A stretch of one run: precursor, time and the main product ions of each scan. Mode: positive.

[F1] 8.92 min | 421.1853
227.107	17
241.123	18
255.138	16
269.118	16
311.163	18
329.137	16
343.155	16
343.187	15
389.155	22
421.181	100

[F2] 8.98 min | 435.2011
283.133	15
297.149	18
311.164	13
325.143	18
343.154	16
357.169	22
385.164	17
403.173	23
417.184	13
435.207	100

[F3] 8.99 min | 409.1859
171.117	37
215.107	42
229.122	38
257.118	41
271.133	54
313.180	36
317.139	36
331.154	49
377.157	46
409.192	100

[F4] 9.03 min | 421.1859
241.122	17
269.153	18
283.132	18
297.147	16
311.163	17
329.137	14
343.152	16
343.190	20
389.154	19
421.182	100

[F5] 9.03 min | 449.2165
269.117	17
293.155	17
297.149	20
311.164	20
339.159	27
353.175	17
357.170	17
371.186	23
399.180	17
449.220	100

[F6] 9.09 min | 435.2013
255.138	12
269.154	9
283.133	10
297.148	13
315.159	9
325.144	11
357.169	14
385.160	9
403.174	16
435.205	100

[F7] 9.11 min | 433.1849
109.065	7
173.096	8
295.130	9
327.156	7
341.135	8
355.188	13
383.183	10
401.153	10
415.216	8
433.179	100

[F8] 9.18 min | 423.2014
119.086	32
225.129	31
229.123	29
243.138	36
253.123	34
285.148	32
313.143	39
331.155	32
345.170	39
423.208	100

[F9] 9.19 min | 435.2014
283.133	14
297.149	16
311.164	12
315.160	12
325.143	15
357.170	19
375.181	13
385.161	13
403.172	15
435.204	100

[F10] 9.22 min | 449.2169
107.086	19
157.101	19
293.154	20
297.150	20
311.165	27
339.159	28
357.171	24
371.186	25
417.196	22
449.221	100

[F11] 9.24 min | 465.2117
107.086	10
119.086	11
133.101	10
225.128	12
267.138	13
313.143	10
355.154	10
387.180	10
433.185	11
465.218	100

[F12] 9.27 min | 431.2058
107.086	8
119.086	9
157.102	8
293.153	9
311.164	10
339.159	8
353.175	9
371.185	9
413.187	9
431.212	100

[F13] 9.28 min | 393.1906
213.127	34
241.123	33
255.138	44
259.133	31
273.149	32
283.133	39
301.144	39
315.159	49
361.165	46
393.193	100

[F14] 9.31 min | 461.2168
107.086	83
123.081	80
157.101	82
159.117	75
161.096	80
267.138	74
309.149	89
341.175	84
383.186	84
429.194	100

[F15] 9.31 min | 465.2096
107.085	87
109.065	86
119.085	94
133.101	82
135.080	83
267.138	79
281.154	81
327.159	83
355.154	84
433.182	100

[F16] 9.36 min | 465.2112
107.086	15
119.085	16
121.101	14
133.101	13
135.080	13
253.123	14
355.154	15
429.188	17
433.181	18
465.217	100

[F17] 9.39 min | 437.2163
121.101	51
257.153	53
267.138	63
285.149	60
299.164	52
327.159	70
345.171	49
359.185	64
387.179	52
405.193	100

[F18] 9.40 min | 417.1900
119.085	9
279.138	7
297.148	10
339.195	10
357.170	9
385.160	10
385.208	8
399.172	9
399.223	9
417.188	100

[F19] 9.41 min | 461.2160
107.086	71
109.065	63
133.102	62
173.097	61
185.097	64
295.170	74
309.149	61
323.165	62
383.183	83
429.191	100

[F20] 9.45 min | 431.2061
119.086	8
225.127	9
226.216	14
293.154	11
311.165	9
353.174	10
371.186	12
399.180	9
413.189	12
431.211	100

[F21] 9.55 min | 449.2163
107.086	58
119.086	63
121.101	66
133.102	66
157.101	62
269.154	62
297.148	76
325.143	62
371.183	59
417.191	100

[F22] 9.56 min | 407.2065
255.139	32
269.154	38
297.149	41
311.164	27
315.159	36
329.175	34
347.186	28
357.170	32
375.180	39
407.212	100

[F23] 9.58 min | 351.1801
83.049	86
167.070	86
181.086	40
219.102	61
251.127	100
273.149	47
291.159	45
301.143	56
319.154	40
351.184	85

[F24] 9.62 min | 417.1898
107.085	8
209.133	8
297.147	7
325.144	7
339.157	7
339.194	8
367.193	7
385.162	9
399.220	10
417.186	100

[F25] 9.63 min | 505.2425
107.085	15
121.101	16
133.101	13
143.086	10
145.101	15
149.096	12
157.101	12
163.076	10
173.096	12
505.235	100

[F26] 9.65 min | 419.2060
267.138	14
281.154	18
285.148	12
299.164	12
309.148	12
327.159	18
341.174	18
359.186	13
387.180	18
419.209	100

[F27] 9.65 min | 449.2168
107.086	15
109.065	13
157.102	14
171.117	14
297.149	15
311.164	16
357.168	15
371.184	16
417.188	24
449.223	100

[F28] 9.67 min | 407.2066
171.117	57
255.138	86
269.154	71
287.164	63
297.148	78
315.159	100
329.174	90
347.186	61
357.169	64
375.181	75

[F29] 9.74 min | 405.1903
253.122	13
267.138	14
313.141	13
313.178	15
327.157	13
327.194	14
345.168	15
373.162	13
373.202	13
405.186	100

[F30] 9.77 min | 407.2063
171.117	37
255.138	46
269.154	47
287.128	44
301.180	69
315.159	48
329.175	48
347.185	39
357.207	60
407.211	100

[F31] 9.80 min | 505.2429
95.086	14
107.085	16
109.101	11
119.086	16
121.101	11
133.101	14
135.080	11
157.102	11
187.112	12
505.239	100

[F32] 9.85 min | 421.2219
107.085	74
119.085	73
219.100	76
269.154	76
283.169	84
297.148	82
311.164	100
329.174	88
343.190	84
389.198	74

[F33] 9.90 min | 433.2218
107.086	68
119.085	86
121.101	66
133.101	71
281.153	92
295.169	67
323.164	79
341.174	76
373.201	65
401.196	100

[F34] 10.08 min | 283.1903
95.085	65
107.085	67
109.101	84
121.101	55
123.117	61
135.080	97
163.148	69
195.101	100
205.159	64
283.192	80

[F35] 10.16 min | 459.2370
81.070	100
93.070	69
95.086	80
107.086	85
109.065	70
109.101	82
119.086	92
121.101	89
133.101	90
147.117	76

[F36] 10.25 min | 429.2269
107.086	57
109.101	65
121.101	58
145.101	71
159.117	68
171.116	65
309.185	56
337.180	56
369.207	64
397.198	100

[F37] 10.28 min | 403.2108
133.101	13
157.101	13
251.143	12
311.164	15
325.179	18
343.190	16
371.184	21
371.223	12
385.238	14
403.209	100

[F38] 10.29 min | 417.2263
95.086	13
105.070	14
107.086	13
119.085	14
133.101	14
325.182	16
339.196	15
367.191	14
385.199	20
417.232	100

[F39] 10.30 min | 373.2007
121.101	17
145.101	19
157.101	16
239.144	17
281.153	26
299.164	20
313.179	22
341.175	27
355.189	23
373.199	100

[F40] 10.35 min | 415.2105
93.070	7
95.086	8
119.086	15
157.101	8
159.117	7
210.185	7
282.279	10
383.181	10
397.237	8
415.208	100

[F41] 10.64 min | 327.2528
81.070	5
93.070	4
95.086	6
109.101	5
165.128	5
277.216	31
295.227	41
309.244	4
310.310	5
327.251	100

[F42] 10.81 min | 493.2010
281.137	4
365.193	16
425.214	100

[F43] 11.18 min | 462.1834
95.086	7
107.085	3
280.263	14
285.243	13
312.289	20
320.256	71
334.272	100
334.312	5
427.302	6
430.295	4

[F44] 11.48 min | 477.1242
189.070	5
207.080	3
217.065	18
235.076	100
291.138	26
325.005	4
343.016	15
477.125	88

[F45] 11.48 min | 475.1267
189.069	5
207.081	4
217.065	14
235.076	86
289.124	5
291.137	24
341.018	24
397.078	5
402.228	12
475.127	100

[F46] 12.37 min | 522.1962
358.308	100
360.324	42
386.181	21
406.395	3

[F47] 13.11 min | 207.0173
115.964	100
116.972	7
133.975	46
156.991	13
165.991	8
184.002	16

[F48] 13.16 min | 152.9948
88.004	16
88.952	16
89.002	100
98.007	58
100.014	35
111.968	73
112.018	55
117.959	29
129.979	39
135.970	20

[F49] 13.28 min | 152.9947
88.004	16
88.952	26
89.002	100
98.007	62
100.014	32
111.968	98
112.018	39
117.960	30
129.979	57
135.970	17

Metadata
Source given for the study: environmental samples
Acquired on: Q Exactive
Extract: solid phase extraction (PPL), methanol
Material: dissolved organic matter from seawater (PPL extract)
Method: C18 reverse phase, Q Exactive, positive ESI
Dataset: Lab ETNP 2017 and 2018
